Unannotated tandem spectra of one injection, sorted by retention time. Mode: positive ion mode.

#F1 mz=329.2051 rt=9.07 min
mzs: [79.9839,116.9294,118.9473,132.9955,144.9355,150.0868,153.0173,162.9375,167.0307,170.0228,171.0443,185.0674,205.9864,210.1089,228.1424,245.0142,313.1568,317.0432]
intensities: [31,30,34,35,31,35,28,100,40,28,49,35,38,32,30,49,35,35]

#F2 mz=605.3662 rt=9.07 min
mzs: [146.0928,246.7839,317.1495,437.3270,447.6642,488.3930,496.3161,508.3426,518.3628,537.3919,537.4548,538.3950,539.4067,545.4671,549.5095,563.3974,578.3007,586.3795]
intensities: [14,10,14,12,13,10,9,11,11,100,18,36,21,11,10,13,10,10]

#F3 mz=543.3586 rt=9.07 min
mzs: [125.0407,134.9398,164.9386,169.0199,183.9427,190.9636,220.9902,228.1034,231.9492,253.0168,329.1084,403.0024,483.3652,501.3616,502.3292,513.1465,540.4000,541.3876]
intensities: [46,44,54,53,47,50,46,51,52,48,79,46,70,55,51,45,100,84]

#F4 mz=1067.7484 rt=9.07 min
mzs: [133.9682,216.1732,242.9747,313.1772,314.1791,315.1712,384.1880,537.3929,538.3932,549.4084,551.4023,552.4076,553.3684,554.3812,555.3710,555.4428,556.3665,656.9390]
intensities: [9,9,9,32,7,9,8,46,28,8,34,15,100,22,13,11,9,7]

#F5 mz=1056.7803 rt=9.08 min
mzs: [537.3940,538.3976,539.3957,540.3943]
intensities: [88,100,46,13]

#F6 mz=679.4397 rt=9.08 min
mzs: [74.0016,95.9199,162.1283,197.1170,208.9824,323.1109,343.0733,354.2035,355.0581,363.1635,387.2488,399.1399,436.3868,494.2386,511.2611,551.3333,637.5031,677.4503]
intensities: [49,51,51,55,53,48,46,65,60,51,49,49,55,46,72,66,56,100]

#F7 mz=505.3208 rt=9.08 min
mzs: [121.0994,123.0876,131.0539,144.0838,184.8860,226.1626,237.9470,253.7233,263.1557,392.2076,447.1631,466.3423,468.8515,486.3849,487.4654,502.4095,503.2664,503.3376]
intensities: [65,92,72,77,65,100,65,82,72,67,78,70,67,68,65,88,78,73]

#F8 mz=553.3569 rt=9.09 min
mzs: [97.1008,122.0980,214.1469,220.2156,231.2070,265.1450,313.1779,368.2599,371.1454,445.6868,504.0657,511.3444,534.4318,550.4194,550.6283,551.3514,551.4752,551.6274]
intensities: [59,44,40,44,39,42,39,45,41,39,48,52,45,70,66,94,45,100]

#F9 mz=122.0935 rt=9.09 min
mzs: [57.9212,106.0652,107.0747,120.0787]
intensities: [6,100,48,29]

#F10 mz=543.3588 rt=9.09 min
mzs: [134.9444,136.9378,146.0855,149.9429,162.9345,182.9460,183.9993,187.0086,216.9877,233.0217,262.0460,305.3340,329.1086,513.1913,526.5240,540.3942,540.5320,541.3882]
intensities: [35,41,46,35,47,58,38,37,34,42,35,36,74,40,37,100,34,66]

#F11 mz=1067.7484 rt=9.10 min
mzs: [145.0146,313.1802,314.1777,315.1857,353.9673,450.2027,537.3912,537.9807,538.3910,539.3876,539.4266,551.4088,552.0082,552.4119,553.3826,554.3831,555.3779,573.3190]
intensities: [10,65,14,12,8,9,60,8,23,8,12,14,9,15,100,39,33,8]

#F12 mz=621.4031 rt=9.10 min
mzs: [166.9317,168.9380,180.9415,182.9454,188.9396,192.9651,240.9577,241.9614,242.9568,331.1037,409.1448,411.1461,412.1449,577.3337,578.3392,579.3317,580.3383,621.4119]
intensities: [14,22,14,16,15,16,100,33,86,17,41,41,22,31,34,79,15,40]

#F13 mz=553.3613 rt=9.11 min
mzs: [172.0559,174.1246,186.9432,189.1705,197.9256,259.8536,312.8120,313.1790,314.1787,315.1926,447.3613,550.6088,550.6290,551.3536,551.4291,551.4685,551.6301,551.6607]
intensities: [19,21,19,21,20,24,23,100,18,26,19,30,22,19,42,24,21,33]

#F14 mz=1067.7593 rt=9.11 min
mzs: [158.9609,263.1993,283.2434,313.1794,314.1864,315.1786,329.2194,428.2758,492.1482,537.3921,538.4003,539.3947,551.4070,552.4116,553.3862,554.3893,555.3918,555.4629]
intensities: [4,4,4,83,19,4,4,4,4,33,13,7,16,6,100,41,17,4]

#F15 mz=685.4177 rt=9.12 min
mzs: [134.1181,173.0770,181.0470,183.1150,280.8634,303.8477,376.9972,471.2381,496.2676,533.5172,537.3946,538.3889,539.4065,552.3316,553.3331,565.3412,670.2702,682.4672]
intensities: [12,12,12,12,18,13,12,12,14,12,100,33,15,12,12,12,14,12]

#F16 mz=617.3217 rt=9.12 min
mzs: [162.9375,164.9290,168.9386,170.9368,180.9471,186.9502,208.9766,224.9790,240.9587,242.9559,329.1078,409.1476,410.1558,411.1423,575.4256,577.3328,578.3473,579.3295]
intensities: [27,24,15,20,31,32,14,14,100,86,45,51,14,22,14,67,31,22]

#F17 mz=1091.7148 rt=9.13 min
mzs: [170.9301,240.9604,241.9577,242.9558,352.3968,409.1461,410.1511,411.1415,412.1434,537.3932,538.3974,551.3450,557.4825,577.3324,578.3369,579.3297,580.3365,581.3372]
intensities: [3,23,6,5,3,30,5,10,4,11,6,4,3,100,29,49,16,4]

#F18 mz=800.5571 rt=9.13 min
mzs: [162.9326,180.9485,234.9584,236.9465,252.9727,329.1089,331.1064,375.6832,421.1673,459.2830,537.3884,543.3701,543.8676,544.3757,544.8710,677.3435,749.3598,750.3636]
intensities: [48,37,53,39,36,41,61,60,37,38,46,100,49,57,44,39,50,62]

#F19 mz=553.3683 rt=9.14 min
mzs: [90.9185,95.0835,109.1006,110.1050,136.0845,173.1358,263.1997,264.2094,277.3288,312.1786,313.1800,314.1829,315.1823,332.1173,550.6274,551.3863,551.4038,551.6281]
intensities: [12,12,13,13,14,14,22,12,13,17,100,36,24,13,23,20,17,28]

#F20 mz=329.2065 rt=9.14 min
mzs: [116.9282,120.9243,131.0061,134.9411,140.9804,146.9299,148.9207,156.9497,158.9483,162.9328,164.9296,180.9461,182.9384,216.9846,218.9800,220.9782,240.2596,245.0129]
intensities: [81,56,61,46,46,55,73,45,56,100,51,83,63,96,50,79,65,59]

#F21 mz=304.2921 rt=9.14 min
mzs: [91.0508,93.0662,130.0624,140.9829,141.9274,143.0699,152.9952,160.0216,162.9388,182.9346,197.9704,212.2393,213.2432,247.1030,248.1680,260.1295,302.1984,304.2961]
intensities: [83,47,52,40,42,40,43,41,67,51,44,82,47,40,45,42,41,100]

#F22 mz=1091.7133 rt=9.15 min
mzs: [143.0187,240.9583,242.9549,306.9070,364.7927,382.2479,383.1824,409.1431,410.1526,411.1436,412.1456,537.3913,538.3951,577.3336,578.3365,579.3311,580.3362,581.3268]
intensities: [10,23,9,8,4,4,5,23,9,11,7,14,6,100,33,47,16,5]

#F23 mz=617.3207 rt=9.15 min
mzs: [162.9358,168.9378,180.9487,218.9937,222.9503,222.9974,224.9470,231.0001,233.0155,240.9588,242.9556,273.0497,329.1082,409.1456,411.1448,577.3314,578.3366,579.3403]
intensities: [16,29,24,12,12,15,13,19,12,100,28,11,26,19,16,65,29,13]

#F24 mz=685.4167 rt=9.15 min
mzs: [73.9503,132.1179,139.1126,158.9684,202.1056,232.1342,267.9985,416.1945,523.9017,537.3956,538.4019,539.4086,563.3646,604.5490,649.5021,682.4135,683.4358,683.5162]
intensities: [31,28,33,33,32,41,33,30,33,100,52,30,30,30,30,35,43,40]

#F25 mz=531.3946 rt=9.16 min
mzs: [105.0007,106.0003,115.0204,116.0250,119.0168,123.0088,131.0539,133.0297,143.0165,153.0715,159.0081,177.0234,195.0341,229.1959,274.2086,343.2835,345.2102,429.4132]
intensities: [100,7,5,5,5,5,4,6,64,4,7,12,5,5,5,5,5,4]

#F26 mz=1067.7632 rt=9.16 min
mzs: [105.0021,263.1971,273.1944,313.1797,314.1809,315.1820,537.3941,538.3942,539.3666,543.3702,551.3805,552.3690,552.4140,552.8712,553.3857,554.3889,555.3885,556.3866]
intensities: [4,7,3,81,10,7,26,6,4,4,7,5,4,4,100,36,20,5]

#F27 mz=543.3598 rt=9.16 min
mzs: [131.0471,134.9400,162.9326,164.9289,175.0213,180.9470,182.9383,192.9643,202.9590,204.9536,216.9842,220.9823,222.9897,234.9576,259.0259,329.1081,333.1372,540.3907]
intensities: [23,37,72,51,23,100,32,42,33,35,29,35,42,25,41,72,28,40]

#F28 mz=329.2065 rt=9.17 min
mzs: [84.8679,102.9095,116.9294,120.9239,134.9411,136.9369,137.9336,144.9306,162.9374,164.9310,170.8908,180.9459,182.9442,190.9668,202.9597,216.9787,220.9741,230.9968]
intensities: [17,29,50,26,76,35,26,20,100,41,17,89,28,21,24,27,37,25]

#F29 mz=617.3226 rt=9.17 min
mzs: [145.0195,160.9697,180.9483,186.9495,202.9699,218.9990,222.9633,222.9874,230.9969,240.9608,242.9543,273.0390,403.1470,409.1444,411.1428,577.3377,578.3330,579.3350]
intensities: [14,14,26,23,14,15,19,20,15,100,50,18,16,46,33,73,31,39]

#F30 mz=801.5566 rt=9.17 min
mzs: [162.9416,180.9422,329.1094,331.0989,342.9577,375.1847,459.2747,460.2789,509.1483,543.3713,543.8738,544.3719,544.8710,545.8712,677.3378,749.3619,750.3625,751.3342]
intensities: [37,57,34,29,29,31,53,56,31,100,47,77,34,37,61,69,47,35]

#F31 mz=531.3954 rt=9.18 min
mzs: [75.9005,81.9234,104.9415,105.0002,105.0251,106.0035,106.9959,107.0119,115.0206,143.0157,159.0086,161.0244,162.0371,177.0226,184.1236,203.1823,291.1903,528.6274]
intensities: [5,6,6,100,5,13,7,8,29,56,6,16,5,10,5,6,5,5]

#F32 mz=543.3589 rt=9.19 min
mzs: [134.9422,162.9371,180.9484,181.0535,190.9682,216.9837,218.9987,230.9998,233.0168,234.9601,236.9564,287.0580,329.1050,331.1101,333.1179,509.1507,511.1442,540.4021]
intensities: [55,83,97,52,63,100,77,61,67,47,50,55,47,68,52,52,47,88]

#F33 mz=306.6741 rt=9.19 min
mzs: [91.0533,116.9301,134.9410,141.9297,144.9224,144.9428,148.0722,153.0247,162.9338,164.9294,166.9279,167.9478,180.9451,181.0228,184.9456,194.9240,212.2394,218.1942]
intensities: [46,46,96,46,50,56,49,49,55,74,43,46,100,48,52,44,85,65]

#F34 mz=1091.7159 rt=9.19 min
mzs: [160.9520,240.9533,241.9612,242.9577,255.8042,409.1431,410.1498,411.1415,412.1475,427.7691,447.9127,472.9807,537.3940,577.3317,578.3359,579.3301,580.3299,581.3321]
intensities: [4,11,3,7,3,30,8,16,4,3,4,3,6,100,29,29,16,4]

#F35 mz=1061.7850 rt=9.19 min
mzs: [104.9993,123.0113,143.0158,273.1897,291.1941,313.1821,345.2057,531.4042,532.4061,537.3972,538.3976,543.3758,543.8694,544.3707,545.3710,551.3679,552.3724,553.3866]
intensities: [44,25,29,24,24,71,18,55,17,29,22,41,22,50,21,20,17,100]

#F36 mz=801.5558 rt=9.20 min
mzs: [329.1061,331.1026,333.1096,376.1820,403.1405,459.7701,461.7729,509.1583,537.3966,543.3652,543.8763,544.3661,544.8821,545.3761,679.3373,749.3626,750.3503,752.3554]
intensities: [53,32,49,31,30,52,30,30,100,99,51,73,40,32,57,66,40,58]

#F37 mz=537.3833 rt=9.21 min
mzs: [58.9803,106.9964,144.0161,145.0117,162.9782,198.9683,227.1122,227.9619,296.2041,322.2454,345.9730,361.1746,369.2094,370.2235,381.3723,403.1910,406.0244,448.2830]
intensities: [28,34,26,28,30,32,27,27,26,28,28,32,100,37,28,45,27,28]

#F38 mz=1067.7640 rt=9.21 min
mzs: [263.1951,313.1794,314.1830,315.1814,329.2069,537.3933,538.3935,551.3682,551.8685,552.3607,553.3875,554.3865,555.3819]
intensities: [7,66,8,5,4,12,7,5,4,5,100,30,11]

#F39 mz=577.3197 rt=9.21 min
mzs: [69.9343,168.9407,172.9156,175.1459,198.9374,206.8784,224.9428,233.0202,240.9568,241.9579,242.9599,246.1181,270.7978,392.1874,409.1459,411.1416,534.3763,541.3279]
intensities: [31,30,32,32,27,30,25,31,99,25,45,23,29,25,100,26,24,28]

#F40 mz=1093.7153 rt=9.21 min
mzs: [174.0166,194.9599,240.9576,241.9645,242.9577,409.1459,410.1500,411.1438,412.1437,537.3995,538.3945,577.3311,577.4175,578.3325,579.3296,579.4590,580.3332,581.3346]
intensities: [4,4,14,5,9,45,8,33,16,5,4,100,5,34,71,6,25,8]

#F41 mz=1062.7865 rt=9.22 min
mzs: [104.9994,129.9895,263.2022,291.1960,313.1794,314.1878,345.2083,531.4070,532.4107,533.3954,537.3957,538.4067,539.3920,544.3847,551.3574,551.4026,553.3847,554.3922]
intensities: [47,9,12,15,58,19,9,41,11,9,45,9,9,11,13,16,100,20]

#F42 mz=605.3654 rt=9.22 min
mzs: [150.0282,180.9396,183.0528,219.8730,244.9859,269.1266,294.2650,329.1214,380.2303,396.2380,537.3921,538.4006,539.4010,547.4114,570.4343,599.3620,601.8790,603.3888]
intensities: [13,12,14,15,14,13,14,14,13,13,100,25,17,14,14,13,17,17]

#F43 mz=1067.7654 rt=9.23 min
mzs: [263.1986,291.2012,313.1800,314.1829,315.1771,468.7780,537.3971,538.3976,543.3784,551.3938,551.8736,552.4263,552.8772,553.3857,554.3880,555.3835,556.3771,557.3856]
intensities: [4,4,66,19,5,4,19,6,4,4,6,4,5,100,35,15,4,4]

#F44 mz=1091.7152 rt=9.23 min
mzs: [143.0132,240.9567,242.1841,242.9548,323.3719,370.4249,409.1443,410.1455,411.1444,537.3955,538.4009,559.1061,576.6550,577.3307,578.3371,579.3309,580.3332,581.3802]
intensities: [4,17,4,11,4,6,34,13,19,12,7,4,4,100,54,55,18,5]

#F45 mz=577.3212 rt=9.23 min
mzs: [111.1139,168.9399,170.9427,188.9458,222.9473,234.9506,237.9469,240.9568,240.9899,242.9558,409.1573,411.1462,412.1444,467.2537,493.2521,496.2626,560.2833,575.0741]
intensities: [31,60,29,22,29,24,22,100,23,39,42,64,22,26,24,25,23,30]

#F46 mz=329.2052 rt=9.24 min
mzs: [116.9288,118.9228,134.9396,146.9384,162.9353,164.9273,166.9275,180.9449,182.9384,190.9427,190.9678,192.9829,208.9736,218.9987,222.9945,224.9948,230.9983,234.9994]
intensities: [68,37,100,31,96,60,39,56,64,47,37,30,45,32,37,35,36,36]

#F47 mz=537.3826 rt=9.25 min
mzs: [107.0912,110.9745,157.9560,168.9500,175.1871,186.2198,216.9850,234.9910,246.7212,248.9239,275.1155,284.7827,291.1324,309.8300,370.2058,404.1890,464.6973,517.5065]
intensities: [60,61,69,62,62,62,100,82,61,57,57,64,70,61,85,89,64,64]

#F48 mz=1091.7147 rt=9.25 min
mzs: [168.9438,200.1211,201.0062,209.2068,240.9593,409.1461,410.1497,411.1450,412.1360,435.6801,537.3854,538.3938,542.3707,577.3331,578.3312,578.4401,579.3278,580.3356]
intensities: [12,6,7,6,20,54,21,13,11,6,17,12,6,100,42,6,48,22]

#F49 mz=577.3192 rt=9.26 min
mzs: [150.0989,159.1113,171.1145,186.9447,206.9186,213.8616,224.8712,226.9504,240.9566,242.9559,265.1580,304.9238,333.1084,369.1810,409.1447,421.7756,537.3945,575.5073]
intensities: [32,29,30,29,29,38,29,33,100,50,41,35,33,36,68,32,43,32]

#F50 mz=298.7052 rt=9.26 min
mzs: [65.0187,126.9541,128.9252,144.9625,146.9969,159.1239,163.9734,168.8724,183.1013,199.1256,201.0147,202.0115,212.1390,216.9847,217.9883,221.0168,235.0086,239.1796]
intensities: [25,45,42,100,43,30,36,40,45,27,33,37,36,52,33,43,28,46]

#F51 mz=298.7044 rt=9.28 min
mzs: [94.9980,106.9182,117.0747,126.9502,127.9588,128.9867,129.9828,144.9620,145.9689,146.9656,148.0030,160.9317,162.9740,201.0034,202.9989,224.1405,236.9807,240.1687]
intensities: [30,33,27,89,27,46,50,100,29,28,31,27,42,26,29,29,34,26]

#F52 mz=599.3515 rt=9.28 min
mzs: [100.0253,110.9782,144.9626,162.9707,162.9935,164.9318,206.9615,216.9823,234.9927,235.9890,253.0014,329.1348,385.1692,386.1760,387.1690,444.7502,477.8017,482.8356]
intensities: [15,20,30,27,14,14,14,70,60,19,22,17,100,28,30,14,14,15]

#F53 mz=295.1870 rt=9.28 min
mzs: [46.9492,110.9754,118.1259,140.9176,144.9603,145.9653,149.9746,158.9256,159.9283,164.9663,186.9351,198.9763,214.9182,216.9820,217.9883,224.0601,234.9954,263.7144]
intensities: [25,24,19,29,42,23,20,44,22,20,25,31,23,100,24,20,56,21]

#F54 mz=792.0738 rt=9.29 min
mzs: [196.8599,201.0062,216.9885,235.0002,385.1699,403.1711,405.2148,450.2846,450.7943,534.3729,534.4150,534.8927,535.3890,536.3839,577.3865,659.3691,660.4173,758.0773]
intensities: [28,46,85,85,72,31,32,82,54,100,45,59,30,30,29,32,35,29]

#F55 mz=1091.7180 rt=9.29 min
mzs: [216.9763,240.9576,242.9575,318.9241,409.1467,410.1432,411.1430,426.7731,576.2345,577.3326,578.3307,579.3279,579.4688,580.3326,581.3596,581.4349,588.5355,616.3456]
intensities: [9,27,10,9,45,9,25,11,11,100,45,61,10,35,11,10,10,12]

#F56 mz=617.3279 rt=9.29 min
mzs: [156.0705,162.9399,170.9401,175.1317,180.9470,195.8642,216.9774,219.1742,235.0012,239.1088,240.9572,242.9595,261.1736,331.1363,385.1783,409.1423,500.2388,577.3258]
intensities: [31,32,32,30,48,30,44,39,54,33,100,42,40,36,31,63,30,63]

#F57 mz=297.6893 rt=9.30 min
mzs: [85.9919,107.0828,110.9713,126.9509,140.9166,144.9624,158.9269,162.9477,162.9730,180.9814,198.9716,210.1637,216.9832,218.9800,228.1966,234.9882,241.1477,243.1806]
intensities: [20,18,61,61,33,73,47,18,69,21,25,18,100,17,17,24,18,18]

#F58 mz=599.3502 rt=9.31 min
mzs: [110.9764,144.9672,162.9737,180.9835,189.1402,198.9758,214.9182,216.9854,234.9948,325.2019,385.1682,386.1682,398.1743,403.1842,404.1913,485.7925,559.2006,579.6849]
intensities: [16,25,28,29,16,24,30,77,100,15,89,29,15,55,24,15,16,16]

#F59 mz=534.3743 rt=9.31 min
mzs: [72.0068,105.0047,143.0163,144.9630,216.9823,234.9956,236.0197,275.0133,296.9447,313.2484,363.3342,369.2024,385.1698,386.1819,403.1810,404.2152,405.1790,433.9372]
intensities: [34,88,61,54,42,100,36,36,35,34,36,50,81,50,87,38,34,36]

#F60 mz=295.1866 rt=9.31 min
mzs: [74.9980,78.9654,101.9455,110.9742,126.9533,128.0206,140.8836,144.9670,158.9293,162.9738,176.9375,198.9713,202.8646,214.9202,216.9804,232.9376,234.9910,235.9953]
intensities: [40,41,40,39,64,42,44,71,71,52,42,41,42,46,100,44,60,45]

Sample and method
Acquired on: maXis
Preparation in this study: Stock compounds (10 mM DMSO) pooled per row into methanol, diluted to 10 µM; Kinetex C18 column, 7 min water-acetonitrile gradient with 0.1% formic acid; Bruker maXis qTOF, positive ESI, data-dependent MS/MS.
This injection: extract: methanol; dose: 10 µM; run type: standard
Study: NIH Pharmacologically Active Library
Accession: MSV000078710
